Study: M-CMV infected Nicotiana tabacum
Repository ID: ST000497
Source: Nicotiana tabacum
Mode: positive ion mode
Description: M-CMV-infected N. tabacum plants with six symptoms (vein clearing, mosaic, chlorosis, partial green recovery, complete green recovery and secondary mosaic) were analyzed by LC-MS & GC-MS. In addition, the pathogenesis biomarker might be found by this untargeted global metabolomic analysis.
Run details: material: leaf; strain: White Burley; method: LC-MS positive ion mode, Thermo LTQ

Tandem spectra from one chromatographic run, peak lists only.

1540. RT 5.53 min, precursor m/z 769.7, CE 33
**LARGE (> 30 %)** 491.3, 519.5
**MEDIUM (10–30 %)** 492.5
**SMALL (≤ 10 %)** 520.6

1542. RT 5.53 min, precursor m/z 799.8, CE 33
**LARGE (> 30 %)** 519.5, 521.5
**MEDIUM (10–30 %)** 520.7, 522.7

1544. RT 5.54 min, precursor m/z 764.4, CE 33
**LARGE (> 30 %)** 585.6
**MEDIUM (10–30 %)** 567.6
**SMALL (≤ 10 %)** 729.6, 493.6, 335.6

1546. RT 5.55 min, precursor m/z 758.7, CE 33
**LARGE (> 30 %)** 281.2, 502.9, 298.7
**MEDIUM (10–30 %)** 723.3, 481.5, 415.3, 519.7, 722.4, 496.6, 721.2, 478.7, 491.6, 327.2, 341.5, 591.8, 265.0, 479.6, 739.4

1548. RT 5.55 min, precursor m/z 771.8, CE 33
**LARGE (> 30 %)** 491.5, 492.5, 519.4
**MEDIUM (10–30 %)** 520.5
**SMALL (≤ 10 %)** 493.5

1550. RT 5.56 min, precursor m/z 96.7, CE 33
**LARGE (> 30 %)** 95.9
**MEDIUM (10–30 %)** 96.9

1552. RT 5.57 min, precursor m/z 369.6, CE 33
**LARGE (> 30 %)** 243.1, 161.1, 233.2, 257.3, 189.1, 135.2, 203.2, 259.3, 287.3, 175.2, 229.3, 147.1, 215.3, 273.5, 149.0, 217.2, 219.3, 245.2

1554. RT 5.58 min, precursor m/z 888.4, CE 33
**LARGE (> 30 %)** 851.8, 852.9, 283.0
**MEDIUM (10–30 %)** 660.6, 605.7
**SMALL (≤ 10 %)** 829.8, 627.7, 869.7, 604.7, 631.6, 659.6, 868.7, 630.6, 284.2, 606.6, 595.8, 603.6, 626.7

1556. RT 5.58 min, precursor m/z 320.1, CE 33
**LARGE (> 30 %)** 301.3, 303.2, 256.3
**MEDIUM (10–30 %)** 302.4, 151.1, 305.2, 291.1, 287.2, 261.4, 288.2, 223.3, 257.3, 284.3, 283.2, 293.4, 270.4, 273.5
**SMALL (≤ 10 %)** 269.4

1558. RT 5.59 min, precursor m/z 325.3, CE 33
**LARGE (> 30 %)** 307.2, 306.3
**MEDIUM (10–30 %)** 293.2, 305.5, 257.1, 100.0, 292.0
**SMALL (≤ 10 %)** 279.2, 220.2, 289.5, 308.3, 269.2, 207.3, 267.1, 288.5, 287.5, 172.2, 235.3

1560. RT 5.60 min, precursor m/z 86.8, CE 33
**LARGE (> 30 %)** 87.0
**SMALL (≤ 10 %)** 86.2

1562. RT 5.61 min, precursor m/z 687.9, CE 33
**LARGE (> 30 %)** 319.3, 301.3
**MEDIUM (10–30 %)** 320.3
**SMALL (≤ 10 %)** 671.4, 302.4, 431.1

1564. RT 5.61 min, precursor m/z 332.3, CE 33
**LARGE (> 30 %)** 315.4, 313.4, 314.4, 299.2
**MEDIUM (10–30 %)** 203.1, 277.3, 300.2, 290.3, 285.2, 269.3, 233.6, 284.4, 231.3
**SMALL (≤ 10 %)** 301.1, 241.1, 253.2, 283.2, 295.4

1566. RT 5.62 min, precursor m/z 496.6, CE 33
**LARGE (> 30 %)** 478.5, 184.0
**MEDIUM (10–30 %)** 479.6

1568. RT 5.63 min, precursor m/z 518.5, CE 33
**LARGE (> 30 %)** 459.4
**MEDIUM (10–30 %)** 460.5

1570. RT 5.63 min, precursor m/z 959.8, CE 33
**LARGE (> 30 %)** 681.6
**MEDIUM (10–30 %)** 682.6
**SMALL (≤ 10 %)** 519.5, 797.7

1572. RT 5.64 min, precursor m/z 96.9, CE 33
**LARGE (> 30 %)** 95.8
**MEDIUM (10–30 %)** 96.8

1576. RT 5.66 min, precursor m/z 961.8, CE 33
**LARGE (> 30 %)** 681.5, 682.6
**SMALL (≤ 10 %)** 683.6, 519.6, 797.9

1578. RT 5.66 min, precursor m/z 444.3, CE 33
**LARGE (> 30 %)** 427.3

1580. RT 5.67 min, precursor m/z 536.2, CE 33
**LARGE (> 30 %)** 281.1, 519.1, 503.0, 299.0
**MEDIUM (10–30 %)** 518.5, 298.4
**SMALL (≤ 10 %)** 415.1

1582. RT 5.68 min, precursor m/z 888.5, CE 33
**LARGE (> 30 %)** 851.8, 854.0, 283.1, 853.0
**MEDIUM (10–30 %)** 631.6
**SMALL (≤ 10 %)** 659.6, 605.8, 627.5, 597.8, 284.3, 632.7, 869.7, 829.8, 606.8, 868.5, 595.6, 633.7, 596.8

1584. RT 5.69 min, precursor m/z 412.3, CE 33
**LARGE (> 30 %)** 339.1
**MEDIUM (10–30 %)** 338.5
**SMALL (≤ 10 %)** 283.1

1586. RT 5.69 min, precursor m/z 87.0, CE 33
**LARGE (> 30 %)** 86.9
**SMALL (≤ 10 %)** 86.1

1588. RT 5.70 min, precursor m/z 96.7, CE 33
**LARGE (> 30 %)** 96.9
**SMALL (≤ 10 %)** 79.0, 69.0

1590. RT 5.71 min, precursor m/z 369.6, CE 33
**LARGE (> 30 %)** 243.3, 161.2, 287.4, 257.3, 203.3, 135.0, 233.3, 147.1, 189.2, 259.3, 215.2, 175.1, 229.1, 149.0, 273.4, 217.3
**MEDIUM (10–30 %)** 219.3, 247.3

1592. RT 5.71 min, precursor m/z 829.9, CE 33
**LARGE (> 30 %)** 519.5, 551.5
**MEDIUM (10–30 %)** 520.5, 552.6
**SMALL (≤ 10 %)** 333.5, 731.7, 535.4, 771.6, 691.6, 453.4, 667.6

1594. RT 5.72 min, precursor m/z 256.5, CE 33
**LARGE (> 30 %)** 102.1, 88.0, 115.9
**MEDIUM (10–30 %)** 186.3, 130.2, 172.1, 144.1, 158.1, 200.1, 214.4
**SMALL (≤ 10 %)** 96.9, 110.9, 95.0, 135.0, 121.0, 100.0, 103.0, 85.1

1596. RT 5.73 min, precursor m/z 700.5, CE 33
**LARGE (> 30 %)** 333.4, 429.3, 357.3
**MEDIUM (10–30 %)** 681.3, 669.7, 370.5, 682.6, 683.6, 369.5, 664.8
**SMALL (≤ 10 %)** 375.3, 358.4, 664.1, 646.8, 564.9, 430.4, 519.5, 447.1

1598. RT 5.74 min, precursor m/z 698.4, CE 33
**LARGE (> 30 %)** 369.4, 663.8, 645.7
**MEDIUM (10–30 %)** 563.7, 663.1, 681.0, 679.9, 370.5, 519.5, 293.2, 367.4, 295.3, 678.9
**SMALL (≤ 10 %)** 648.9, 549.6, 665.7, 311.2, 294.4

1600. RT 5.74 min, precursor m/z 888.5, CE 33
**LARGE (> 30 %)** 851.9, 283.1, 854.0
**MEDIUM (10–30 %)** 852.9, 605.7
**SMALL (≤ 10 %)** 868.6, 284.2, 595.7, 597.6, 609.6, 627.8, 869.6, 606.7, 604.6, 603.7, 850.9, 626.8, 829.7

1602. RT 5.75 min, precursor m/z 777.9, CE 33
**LARGE (> 30 %)** 521.5, 497.5
**MEDIUM (10–30 %)** 522.6, 498.4
**SMALL (≤ 10 %)** 495.4

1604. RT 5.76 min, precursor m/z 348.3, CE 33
**LARGE (> 30 %)** 331.2

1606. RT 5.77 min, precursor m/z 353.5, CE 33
**LARGE (> 30 %)** 335.6, 227.1, 321.2

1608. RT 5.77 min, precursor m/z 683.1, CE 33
**LARGE (> 30 %)** 369.3, 371.5, 663.8, 425.5, 651.7, 315.3, 519.5, 413.4, 264.4
**MEDIUM (10–30 %)** 426.4, 665.6, 649.8, 370.8, 667.5, 664.8, 347.5, 502.6, 668.6

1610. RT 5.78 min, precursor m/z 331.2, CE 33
**LARGE (> 30 %)** 313.4

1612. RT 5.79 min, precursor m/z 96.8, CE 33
**LARGE (> 30 %)** 96.8
**SMALL (≤ 10 %)** 67.0, 69.0

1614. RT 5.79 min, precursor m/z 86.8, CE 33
**LARGE (> 30 %)** 86.8
**SMALL (≤ 10 %)** 54.9, 69.0, 57.0

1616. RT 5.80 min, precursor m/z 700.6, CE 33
**LARGE (> 30 %)** 683.6, 333.3, 429.3
**MEDIUM (10–30 %)** 682.9, 357.4, 681.5, 430.4, 443.4
**SMALL (≤ 10 %)** 369.6, 370.5, 664.6, 539.6, 663.9, 646.6, 295.1, 375.2, 668.7, 667.8

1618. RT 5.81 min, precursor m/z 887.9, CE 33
**LARGE (> 30 %)** 851.8, 283.0
**MEDIUM (10–30 %)** 852.8, 605.6
**SMALL (≤ 10 %)** 603.7, 868.6, 627.7, 595.6, 869.6, 284.0, 607.6, 606.7, 625.7, 604.6, 626.8, 867.5

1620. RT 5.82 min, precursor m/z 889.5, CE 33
**LARGE (> 30 %)** 853.9
**MEDIUM (10–30 %)** 853.0, 283.1
**SMALL (≤ 10 %)** 597.7

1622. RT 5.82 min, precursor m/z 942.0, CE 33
**LARGE (> 30 %)** 659.5, 685.6
**MEDIUM (10–30 %)** 660.6, 686.6
**SMALL (≤ 10 %)** 779.8, 497.5, 523.5, 780.8, 405.3

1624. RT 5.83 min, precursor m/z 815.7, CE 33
**LARGE (> 30 %)** 519.4, 535.5
**MEDIUM (10–30 %)** 520.4, 536.5
**SMALL (≤ 10 %)** 797.8, 521.4, 703.6, 795.8

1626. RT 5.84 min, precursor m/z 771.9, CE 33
**LARGE (> 30 %)** 493.5, 519.5
**MEDIUM (10–30 %)** 494.5, 520.4
**SMALL (≤ 10 %)** 491.5

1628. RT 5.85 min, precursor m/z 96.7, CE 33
**LARGE (> 30 %)** 95.9
**MEDIUM (10–30 %)** 96.9

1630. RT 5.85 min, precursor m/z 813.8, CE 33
**LARGE (> 30 %)** 519.6, 535.5
**MEDIUM (10–30 %)** 520.5, 536.4

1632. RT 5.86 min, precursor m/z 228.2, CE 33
**LARGE (> 30 %)** 193.0, 211.1, 175.2, 158.9, 210.3
**SMALL (≤ 10 %)** 108.9, 90.9, 97.0

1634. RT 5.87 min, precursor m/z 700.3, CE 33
**LARGE (> 30 %)** 683.5
**MEDIUM (10–30 %)** 429.4, 357.4
**SMALL (≤ 10 %)** 681.5, 430.6

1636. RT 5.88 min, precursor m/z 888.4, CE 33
**LARGE (> 30 %)** 851.8, 283.1, 852.8
**MEDIUM (10–30 %)** 853.9
**SMALL (≤ 10 %)** 605.7, 595.6, 627.6, 603.7, 284.1, 604.7, 869.9, 626.7, 868.7

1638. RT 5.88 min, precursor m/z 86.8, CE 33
**LARGE (> 30 %)** 86.8
**SMALL (≤ 10 %)** 68.9

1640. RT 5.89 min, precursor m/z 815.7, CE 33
**LARGE (> 30 %)** 535.4, 797.8, 519.5, 536.5, 520.5
**SMALL (≤ 10 %)** 797.0, 521.7, 537.6, 517.5, 651.7, 743.6, 745.8, 686.3, 782.4, 768.0, 317.2

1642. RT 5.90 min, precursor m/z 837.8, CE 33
**LARGE (> 30 %)** 778.8, 779.8
**SMALL (≤ 10 %)** 654.9, 655.9

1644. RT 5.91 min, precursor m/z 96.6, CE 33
**LARGE (> 30 %)** 95.9
**MEDIUM (10–30 %)** 97.0

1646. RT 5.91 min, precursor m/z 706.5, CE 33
**LARGE (> 30 %)** 336.3, 335.2, 453.5, 688.8
**MEDIUM (10–30 %)** 669.5, 370.5, 686.9, 692.3, 337.4, 369.5, 519.5, 454.6, 673.6, 367.5, 675.7, 503.6, 449.1, 687.7

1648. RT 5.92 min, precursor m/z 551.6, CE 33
**LARGE (> 30 %)** 533.4, 411.5, 429.5
**MEDIUM (10–30 %)** 345.5, 495.4, 459.4, 359.3, 223.3, 175.0, 209.2, 265.2, 211.3, 171.2, 197.2, 333.4, 397.3, 235.0, 237.2

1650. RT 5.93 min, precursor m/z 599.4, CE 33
**LARGE (> 30 %)** 549.6, 567.6, 581.5
**MEDIUM (10–30 %)** 429.4, 411.6, 223.3, 509.4, 531.6, 289.3, 221.1, 427.6, 361.5, 209.1, 567.0, 191.2, 349.3, 263.3, 337.2

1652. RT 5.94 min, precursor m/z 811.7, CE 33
**LARGE (> 30 %)** 519.5, 533.5
**MEDIUM (10–30 %)** 520.5, 534.5
**SMALL (≤ 10 %)** 315.4

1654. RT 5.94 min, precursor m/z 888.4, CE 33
**LARGE (> 30 %)** 852.8, 283.0, 851.9
**MEDIUM (10–30 %)** 854.0, 605.7, 627.8, 870.0, 851.3
**SMALL (≤ 10 %)** 606.8, 284.2, 604.5, 595.6, 626.8, 603.4, 589.6, 609.6, 608.6, 265.1

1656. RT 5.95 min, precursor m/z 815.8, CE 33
**LARGE (> 30 %)** 797.8, 519.5, 537.5
**MEDIUM (10–30 %)** 520.5, 535.5
**SMALL (≤ 10 %)** 738.7, 538.5, 534.6, 536.7, 521.5, 522.6, 655.6, 796.7

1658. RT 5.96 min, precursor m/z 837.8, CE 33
**LARGE (> 30 %)** 778.8, 779.9
**SMALL (≤ 10 %)** 654.9

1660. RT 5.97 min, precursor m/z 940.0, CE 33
**LARGE (> 30 %)** 683.5, 659.7
**MEDIUM (10–30 %)** 684.6, 660.6, 777.7
**SMALL (≤ 10 %)** 521.6, 497.4, 778.8, 405.2

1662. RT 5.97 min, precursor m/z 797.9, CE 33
**LARGE (> 30 %)** 519.5
**MEDIUM (10–30 %)** 520.5

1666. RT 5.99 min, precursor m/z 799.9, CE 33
**LARGE (> 30 %)** 520.4, 519.5
**MEDIUM (10–30 %)** 521.4

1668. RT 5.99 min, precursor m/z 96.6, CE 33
**LARGE (> 30 %)** 95.9
**MEDIUM (10–30 %)** 96.9

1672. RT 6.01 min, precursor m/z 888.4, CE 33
**LARGE (> 30 %)** 851.8, 852.8
**MEDIUM (10–30 %)** 609.5, 549.5, 283.1
**SMALL (≤ 10 %)** 608.7, 869.7, 610.5, 595.7, 550.6, 605.7

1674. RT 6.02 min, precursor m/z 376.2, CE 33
**LARGE (> 30 %)** 359.2
**SMALL (≤ 10 %)** 341.5

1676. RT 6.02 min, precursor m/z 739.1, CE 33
**LARGE (> 30 %)** 483.5, 482.6, 557.7, 719.8, 575.8
**MEDIUM (10–30 %)** 484.5, 720.8
**SMALL (≤ 10 %)** 492.8, 705.7, 369.3, 576.9, 511.5, 721.7, 450.6, 575.2, 558.8, 556.6, 707.0

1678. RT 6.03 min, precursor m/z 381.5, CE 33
**LARGE (> 30 %)** 364.4, 363.2, 148.2
**MEDIUM (10–30 %)** 252.0

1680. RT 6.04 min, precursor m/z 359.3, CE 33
**LARGE (> 30 %)** 341.4

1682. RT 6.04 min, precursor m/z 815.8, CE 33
**LARGE (> 30 %)** 797.8, 535.5
**MEDIUM (10–30 %)** 519.5, 536.6
**SMALL (≤ 10 %)** 779.2, 521.7, 520.6, 738.7, 522.7, 632.7, 517.9, 537.4, 641.5, 755.8

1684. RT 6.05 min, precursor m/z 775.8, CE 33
**LARGE (> 30 %)** 519.6, 497.5
**MEDIUM (10–30 %)** 520.5
**SMALL (≤ 10 %)** 498.5

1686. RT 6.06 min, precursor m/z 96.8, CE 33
**LARGE (> 30 %)** 95.9
**MEDIUM (10–30 %)** 97.1

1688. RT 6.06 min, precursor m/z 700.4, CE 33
**LARGE (> 30 %)** 429.4, 683.5, 357.4, 681.4
**MEDIUM (10–30 %)** 430.5
**SMALL (≤ 10 %)** 375.2, 682.3, 358.4, 269.0, 459.4, 314.7

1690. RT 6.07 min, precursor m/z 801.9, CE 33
**LARGE (> 30 %)** 521.5
**MEDIUM (10–30 %)** 519.4, 522.5, 523.5, 520.7

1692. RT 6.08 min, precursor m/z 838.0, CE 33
**LARGE (> 30 %)** 778.7, 779.7
**SMALL (≤ 10 %)** 654.8, 655.8
